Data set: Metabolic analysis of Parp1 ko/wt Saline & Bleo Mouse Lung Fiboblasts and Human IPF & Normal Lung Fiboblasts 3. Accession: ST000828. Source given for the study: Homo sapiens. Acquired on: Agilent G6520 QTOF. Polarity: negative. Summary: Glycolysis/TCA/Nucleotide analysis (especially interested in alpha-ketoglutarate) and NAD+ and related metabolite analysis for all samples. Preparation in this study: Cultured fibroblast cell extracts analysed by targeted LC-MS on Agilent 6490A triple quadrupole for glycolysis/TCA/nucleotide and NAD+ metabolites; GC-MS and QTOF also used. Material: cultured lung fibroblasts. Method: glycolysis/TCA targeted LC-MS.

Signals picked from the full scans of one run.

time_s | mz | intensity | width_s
1144 | 290.965 | 6.4e2 | 8
1144 | 152.937 | 6.2e2 | 46
1145 | 248.043 | 1.1e3 | 10
1145 | 233.924 | 8.1e2 | 37
1145 | 209.933 | 7.7e2 | 16
1146 | 177.040 | 7.9e2 | 10
1147 | 345.085 | 8.2e2 | 4
1147 | 299.005 | 6.5e2 | 19
1147 | 235.179 | 5.9e2 | 29
1147 | 142.018 | 5.6e2 | 8
1148 | 203.056 | 7.6e2 | 21
1148 | 433.293 | 6.8e2 | 25
1148 | 581.958 | 6.1e2 | 33
1148 | 489.272 | 5.8e2 | 6
1150 | 193.051 | 9.6e2 | 23
1150 | 229.012 | 8.8e2 | 30
1150 | 94.980 | 8.4e2 | 20
1150 | 513.296 | 7.3e2 | 35
1150 | 257.818 | 5.7e2 | 22
1151 | 246.891 | 7.9e2 | 20
1152 | 248.885 | 5.6e2 | 6
1152 | 121.033 | 5.6e2 | 7
1153 | 208.071 | 7.3e2 | 59
1154 | 241.218 | 6.5e2 | 15
1155 | 147.029 | 1.2e3 | 13
1155 | 168.910 | 7.9e2 | 12
1155 | 909.051 | 5.9e2 | 52
1156 | 179.025 | 1.4e3 | 7
1156 | 411.076 | 1.1e3 | 20
1156 | 300.012 | 8.0e2 | 10
1156 | 1005.982 | 7.1e2 | 12
1157 | 194.022 | 5.6e2 | 7
1158 | 87.008 | 1.2e3 | 15
1158 | 199.043 | 1.1e3 | 16
1158 | 620.017 | 6.9e2 | 11
1159 | 192.956 | 9.9e2 | 41
1159 | 143.106 | 8.4e2 | 55
1159 | 171.101 | 7.4e2 | 36
1159 | 417.093 | 5.9e2 | 15
1160 | 179.028 | 1.3e3 | 16
1160 | 273.001 | 9.9e2 | 13
1160 | 152.045 | 7.6e2 | 10
1161 | 134.036 | 1.5e3 | 16
1161 | 90.018 | 7.6e2 | 13
1161 | 300.016 | 7.1e2 | 19
1162 | 117.017 | 1.2e3 | 17
1162 | 293.994 | 1.1e3 | 19
1162 | 154.994 | 8.8e2 | 6
1163 | 206.965 | 6.4e2 | 5
1163 | 882.016 | 6.0e2 | 12
1164 | 147.028 | 9.8e2 | 9
1165 | 246.888 | 1.1e3 | 33
1165 | 249.028 | 9.0e2 | 12
1167 | 85.029 | 1.6e3 | 15
1167 | 156.990 | 1.1e3 | 31
1167 | 601.005 | 7.6e2 | 11
1167 | 654.936 | 6.6e2 | 14
1167 | 176.987 | 6.5e2 | 12
1167 | 173.080 | 5.7e2 | 10
1168 | 616.981 | 1.6e3 | 13
1168 | 234.921 | 5.7e2 | 8
1170 | 196.977 | 8.1e2 | 10
1170 | 581.953 | 5.9e2 | 23
1170 | 263.048 | 5.8e2 | 7
1170 | 255.820 | 5.7e2 | 11
1171 | 984.005 | 1.3e3 | 47
1171 | 116.970 | 1.1e3 | 49
1171 | 241.215 | 8.3e2 | 23
1171 | 274.048 | 8.0e2 | 6
1171 | 194.905 | 7.8e2 | 17
1171 | 1005.967 | 7.5e2 | 15
1171 | 325.022 | 6.2e2 | 9
1171 | 229.011 | 6.2e2 | 22
1171 | 176.982 | 6.1e2 | 22
1172 | 685.197 | 1.3e3 | 15
1173 | 171.102 | 1.0e3 | 22
1173 | 250.977 | 5.7e2 | 31
1174 | 132.936 | 1.2e3 | 72
1174 | 192.956 | 9.9e2 | 22
1174 | 115.075 | 8.5e2 | 33
1174 | 693.971 | 5.6e2 | 38
1175 | 285.098 | 1.1e3 | 44
1175 | 168.989 | 1.0e3 | 13
1175 | 248.045 | 7.9e2 | 5
1175 | 172.830 | 7.3e2 | 38
1175 | 339.031 | 6.3e2 | 9
1175 | 210.988 | 6.2e2 | 11
1175 | 235.179 | 5.6e2 | 12
1176 | 982.305 | 8.1e2 | 9
1176 | 192.904 | 6.0e2 | 37
1176 | 94.980 | 5.5e2 | 27
1177 | 345.089 | 7.4e2 | 18
1177 | 209.931 | 7.4e2 | 13
1178 | 233.924 | 6.4e2 | 23
1178 | 230.917 | 6.0e2 | 11
1178 | 168.834 | 5.9e2 | 14
1179 | 257.816 | 8.4e2 | 15
1179 | 325.015 | 7.3e2 | 13
1179 | 134.040 | 5.6e2 | 12
1180 | 274.053 | 1.1e3 | 11
1180 | 940.001 | 6.1e2 | 36
1180 | 133.002 | 6.0e2 | 9
1181 | 174.954 | 1.5e3 | 52
1181 | 227.198 | 7.2e2 | 13
1182 | 121.031 | 7.6e2 | 69
1182 | 312.907 | 6.4e2 | 20
1183 | 330.916 | 8.3e2 | 21
1183 | 257.819 | 7.6e2 | 10
1184 | 270.933 | 7.4e2 | 30
1184 | 171.137 | 7.0e2 | 15
1184 | 257.924 | 5.5e2 | 9
1185 | 470.254 | 9.1e2 | 74
1185 | 170.832 | 9.0e2 | 27
1185 | 513.293 | 6.6e2 | 27
1185 | 292.890 | 6.4e2 | 18
1186 | 250.982 | 6.4e2 | 15
1187 | 248.042 | 1.1e3 | 13
1187 | 209.935 | 7.4e2 | 15
1187 | 229.015 | 6.6e2 | 6
1188 | 241.214 | 6.2e2 | 15
1189 | 274.050 | 1.2e3 | 32
1189 | 287.909 | 5.5e2 | 26
1190 | 294.993 | 8.2e2 | 25
1190 | 168.837 | 6.1e2 | 17
1191 | 233.920 | 6.5e2 | 5
1191 | 208.068 | 6.3e2 | 14
1191 | 248.884 | 6.0e2 | 29
1193 | 171.135 | 8.4e2 | 7
1193 | 263.050 | 6.0e2 | 11
1194 | 176.984 | 6.7e2 | 13
1194 | 909.048 | 6.7e2 | 8
1194 | 156.940 | 5.8e2 | 11
1195 | 1005.972 | 9.1e2 | 85
1195 | 856.979 | 9.0e2 | 97
1195 | 305.023 | 7.3e2 | 5
1195 | 227.200 | 7.2e2 | 37
1195 | 785.976 | 6.9e2 | 11
1195 | 223.018 | 6.9e2 | 42
1195 | 209.932 | 6.7e2 | 5
1195 | 233.924 | 6.1e2 | 7
1196 | 157.122 | 1.4e3 | 82
1196 | 284.266 | 1.1e3 | 89
1196 | 177.038 | 6.3e2 | 23
1197 | 156.989 | 1.5e3 | 73
1197 | 136.890 | 9.3e2 | 16
1197 | 1063.021 | 6.4e2 | 33
1198 | 255.822 | 6.6e2 | 26
1198 | 170.832 | 5.6e2 | 64
1199 | 330.912 | 8.1e2 | 5
1199 | 299.001 | 7.3e2 | 33
1199 | 171.138 | 5.9e2 | 8
1200 | 143.105 | 9.3e2 | 10
1200 | 292.890 | 5.9e2 | 10
1202 | 424.972 | 7.1e2 | 14
1202 | 155.946 | 7.0e2 | 57
1203 | 537.909 | 1.2e3 | 14
1203 | 194.905 | 1.1e3 | 40
1203 | 346.053 | 1.1e3 | 10
1203 | 478.992 | 8.7e2 | 13
1203 | 958.245 | 8.3e2 | 9
1203 | 433.296 | 6.8e2 | 20
1203 | 693.970 | 6.6e2 | 41
1204 | 503.995 | 1.4e3 | 9
1204 | 499.954 | 1.3e3 | 14
1204 | 136.863 | 1.1e3 | 16
1204 | 219.562 | 7.2e2 | 14
1204 | 539.908 | 7.0e2 | 14
1204 | 501.947 | 5.9e2 | 12
1205 | 440.039 | 1.1e3 | 16
1206 | 489.276 | 7.3e2 | 17
1206 | 171.101 | 5.9e2 | 11
1207 | 1007.997 | 7.0e2 | 60
1207 | 521.933 | 6.8e2 | 15
1207 | 209.934 | 6.7e2 | 19
1208 | 176.047 | 7.3e2 | 8
1209 | 441.123 | 1.2e3 | 6
1209 | 208.073 | 6.6e2 | 9
1210 | 241.217 | 6.5e2 | 19
1210 | 257.925 | 6.1e2 | 5
1210 | 339.026 | 5.9e2 | 13
1212 | 513.298 | 6.7e2 | 29
1212 | 305.026 | 6.6e2 | 5
1212 | 118.968 | 6.2e2 | 13
1212 | 1010.020 | 5.6e2 | 119
1213 | 261.059 | 1.5e3 | 8
1213 | 982.297 | 9.7e2 | 8
1213 | 234.920 | 7.3e2 | 28
1213 | 709.941 | 5.8e2 | 66
1214 | 285.102 | 1.3e3 | 14
1214 | 274.051 | 1.0e3 | 53
1214 | 310.898 | 5.8e2 | 28
1215 | 192.957 | 9.4e2 | 39
1215 | 250.979 | 8.9e2 | 34
1215 | 115.075 | 8.5e2 | 13
1216 | 114.926 | 5.7e2 | 9
1217 | 257.922 | 6.2e2 | 21
1218 | 345.089 | 7.6e2 | 28
1218 | 332.914 | 5.7e2 | 15
1219 | 312.909 | 7.6e2 | 21
1220 | 487.284 | 1.3e3 | 123
